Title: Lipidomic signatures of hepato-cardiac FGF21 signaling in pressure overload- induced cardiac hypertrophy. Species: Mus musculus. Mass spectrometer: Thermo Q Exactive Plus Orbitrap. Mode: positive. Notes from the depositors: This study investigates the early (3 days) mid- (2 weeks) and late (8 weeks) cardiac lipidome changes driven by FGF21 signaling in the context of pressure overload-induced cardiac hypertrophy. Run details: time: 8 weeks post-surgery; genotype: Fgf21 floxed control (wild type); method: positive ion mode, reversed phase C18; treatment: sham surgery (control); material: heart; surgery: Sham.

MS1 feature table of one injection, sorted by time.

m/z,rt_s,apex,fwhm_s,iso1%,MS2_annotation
234.1854,1128,4.5e6,360,-,
220.1698,1128,4.0e6,358,-,C14H22NO+
333.2762,1128,2.5e6,260,-,
528.4116,1128,2.2e6,361,-,
266.1387,1128,1.3e6,330,-,
279.1704,1128,1.2e6,355,-,
240.2151,1128,1.1e6,350,-,
162.1279,1130,1.0e7,362,-,C11H16N+
184.1697,1130,7.3e6,638,-,
293.2528,1130,6.8e6,281,-,
225.1792,1130,3.8e6,345,-,
293.2165,1130,1.7e6,303,-,
543.3836,1130,1.6e6,232,-,
338.3418,1130,1.0e6,98,-,
184.1527,1132,4.0e6,365,-,
311.1965,1132,1.6e6,333,-,
154.0865,1134,1.2e6,355,-,
284.2333,1135,8.7e6,329,18,
298.2489,1135,2.5e6,258,-,
258.1814,1135,2.5e6,213,-,
297.2172,1135,2.2e6,360,-,
203.1545,1137,8.8e7,360,-,C13H19N2+
236.1759,1137,7.8e7,323,14,C13H22N3O+
217.1702,1137,2.4e7,309,14,C14H21N2+
237.1600,1137,2.4e7,362,16,C13H21N2O2+
256.2020,1137,2.3e7,336,16,
277.2024,1137,1.9e7,178,15,
270.2176,1137,1.4e7,353,15,
241.1911,1137,1.3e7,353,14,
261.1962,1137,9.4e6,273,-,
177.1234,1137,6.4e6,7,-,
233.1651,1137,5.9e6,303,-,
283.2492,1137,5.3e6,302,16,
293.2223,1137,4.9e6,39,-,
308.2332,1137,4.7e6,106,-,
231.1857,1137,4.0e6,300,-,
306.2177,1137,3.7e6,274,-,
244.1658,1137,3.6e6,28,-,
249.1963,1137,3.5e6,364,-,
253.1547,1137,3.4e6,312,-,
191.1397,1137,2.4e6,206,-,
267.1704,1137,2.0e6,332,-,
295.2016,1137,2.0e6,307,-,
275.2119,1137,1.9e6,140,-,
309.2172,1137,1.5e6,257,-,
187.1443,1137,1.5e6,299,-,
281.1860,1137,1.4e6,323,-,
265.1548,1137,1.3e6,267,-,
162.0915,1137,1.1e6,212,-,
322.2126,1137,1.1e6,318,-,
222.1604,1139,1.8e8,12,13,
211.1807,1139,3.9e7,251,14,
176.1186,1139,2.5e7,8,-,
332.3312,1139,2.5e7,10,22,
179.1181,1139,1.5e7,354,12,
238.1551,1139,1.5e7,17,11,
193.1338,1139,1.2e7,301,12,
174.1280,1139,1.2e7,356,13,C12H16N+
360.3626,1139,1.1e7,10,-,
207.1494,1139,8.4e6,363,-,
290.2227,1139,7.9e6,15,-,
190.1342,1139,7.6e6,12,-,
307.2605,1139,7.2e6,8,-,
259.1806,1139,6.7e6,10,-,
252.1707,1139,6.5e6,19,-,
273.2074,1139,6.3e6,70,-,
237.1961,1139,6.1e6,307,-,
202.1189,1139,6.0e6,12,-,
190.1230,1139,5.9e6,17,-,
220.1447,1139,5.5e6,188,-,
291.2180,1139,5.5e6,110,-,
280.2496,1139,5.3e6,51,-,
230.1501,1139,5.2e6,10,-,
206.1291,1139,4.7e6,10,-,
247.1806,1139,4.5e6,247,-,
229.1549,1139,4.5e6,245,-,
223.1443,1139,4.3e6,360,-,C12H19N2O2+
306.2289,1139,4.1e6,310,-,
218.1543,1139,3.7e6,7,-,
201.1389,1139,3.7e6,7,-,
153.1025,1139,3.7e6,356,-,
246.1603,1139,3.7e6,22,-,
188.1437,1139,3.6e6,8,-,
215.1393,1139,3.5e6,358,-,
178.1076,1139,3.5e6,14,-,
274.1915,1139,3.4e6,15,-,
301.2387,1139,3.4e6,253,-,
208.1334,1139,3.2e6,321,-,
259.1918,1139,3.2e6,10,-,
176.1074,1139,3.2e6,10,-,
260.1759,1139,3.1e6,30,-,
216.1345,1139,3.1e6,10,-,
294.2175,1139,3.1e6,113,-,
256.1809,1139,3.0e6,8,-,
247.1443,1139,2.8e6,47,-,
192.1233,1139,2.7e6,21,-,
292.2021,1139,2.7e6,19,-,
296.1969,1139,2.7e6,159,-,
314.2227,1139,2.6e6,12,-,
321.2762,1139,2.6e6,24,-,
254.1863,1139,2.5e6,58,-,
204.1386,1139,2.4e6,10,-,
268.1656,1139,2.4e6,17,-,
284.2443,1139,2.3e6,96,-,
163.1080,1139,2.2e6,12,-,
317.2337,1139,2.2e6,12,-,
239.1391,1139,1.9e6,319,-,
216.1498,1139,1.8e6,15,-,
309.2285,1139,1.7e6,28,-,
295.2129,1139,1.7e6,40,-,
227.1391,1139,1.7e6,308,-,
250.1552,1139,1.6e6,26,-,
275.1755,1139,1.6e6,51,-,
331.2493,1139,1.6e6,15,-,
225.1235,1139,1.5e6,17,-,
305.2451,1139,1.5e6,17,-,
320.2333,1139,1.5e6,278,-,
269.2223,1139,1.3e6,367,-,
151.0869,1139,1.3e6,319,-,
277.1548,1139,1.2e6,288,-,
276.1708,1139,1.2e6,299,-,
335.2442,1139,1.2e6,127,-,
285.2074,1139,1.2e6,21,-,
279.1816,1139,1.2e6,110,-,
200.1839,1139,1.1e6,224,-,
290.1864,1139,1.1e6,283,-,
294.1812,1139,1.0e6,354,-,
159.1130,1139,1.0e6,35,-,
242.1500,1139,1.0e6,28,-,
191.1545,1140,1.5e8,17,13,C12H19N2+
177.1389,1140,8.9e7,15,12,C11H17N2+
246.1966,1140,6.1e7,14,15,
163.1232,1140,6.0e7,8,11,C10H15N2+
228.1708,1140,4.9e7,14,10,C11H22N3O2+
276.2071,1140,4.9e7,14,17,
237.1711,1140,4.1e7,15,13,
194.1654,1140,3.7e7,17,12,C11H20N3+
197.1651,1140,3.4e7,17,11,
241.2023,1140,3.2e7,14,11,
277.2386,1140,3.1e7,10,16,
165.1389,1140,2.3e7,17,11,
260.2122,1140,2.1e7,10,17,C16H26N3+
264.2182,1140,1.8e7,12,15,
196.1811,1140,1.8e7,12,12,C11H22N3+
195.1495,1140,1.8e7,347,12,C11H19N2O+
242.1864,1140,1.8e7,15,12,
278.2340,1140,1.7e7,97,14,
208.1811,1140,1.6e7,14,13,C12H22N3+
206.1654,1140,1.5e7,15,13,
225.2074,1140,1.4e7,12,13,
151.1232,1140,1.4e7,15,-,C9H15N2+
245.1650,1140,1.3e7,12,-,
275.2231,1140,1.2e7,14,15,
211.1444,1140,1.2e7,104,12,C11H19N2O2+
291.2543,1140,1.1e7,8,20,
192.1497,1140,1.1e7,15,13,
179.1545,1140,1.1e7,15,12,
160.1123,1140,1.1e7,299,11,
255.2179,1140,1.1e7,14,14,
253.1659,1140,1.1e7,17,-,
254.2227,1140,1.1e7,12,-,
284.3311,1140,1.0e7,8,-,
180.1498,1140,9.7e6,19,-,C10H18N3+
193.1702,1140,9.6e6,15,-,
182.1655,1140,9.6e6,17,-,
234.1967,1140,9.5e6,12,-,
167.1181,1140,9.0e6,336,-,
161.1075,1140,8.9e6,320,-,
220.1811,1140,8.5e6,15,-,
213.1599,1140,8.3e6,19,-,
227.1867,1140,8.1e6,14,-,
221.1763,1140,8.0e6,22,-,C12H21N4+
210.1604,1140,7.9e6,19,-,C11H20N3O+
196.1447,1140,7.6e6,19,-,
287.2118,1140,7.3e6,7,-,
231.1494,1140,7.2e6,10,-,
253.2023,1140,7.1e6,31,15,
266.2339,1140,6.8e6,15,-,
197.1288,1140,6.7e6,249,-,C10H17N2O2+
197.2014,1140,6.5e6,8,-,
214.1552,1140,6.4e6,23,-,
240.2071,1140,6.2e6,15,-,
293.2335,1140,6.0e6,15,-,
175.1233,1140,6.0e6,17,-,
208.1447,1140,5.8e6,17,-,C11H18N3O+
206.1734,1140,5.8e6,365,-,
290.2339,1140,5.6e6,285,-,
226.1915,1140,5.4e6,15,-,
280.2020,1140,5.3e6,15,-,
166.1341,1140,5.2e6,15,-,
233.1762,1140,5.2e6,12,-,
154.1341,1140,5.2e6,14,-,
300.2070,1140,5.2e6,10,-,
184.1446,1140,5.1e6,17,-,C9H18N3O+
281.2335,1140,5.0e6,17,-,
239.2230,1140,5.0e6,15,-,
249.1711,1140,5.0e6,19,-,
265.2386,1140,4.7e6,14,-,
247.1918,1140,4.6e6,14,-,
287.2230,1140,4.6e6,14,-,
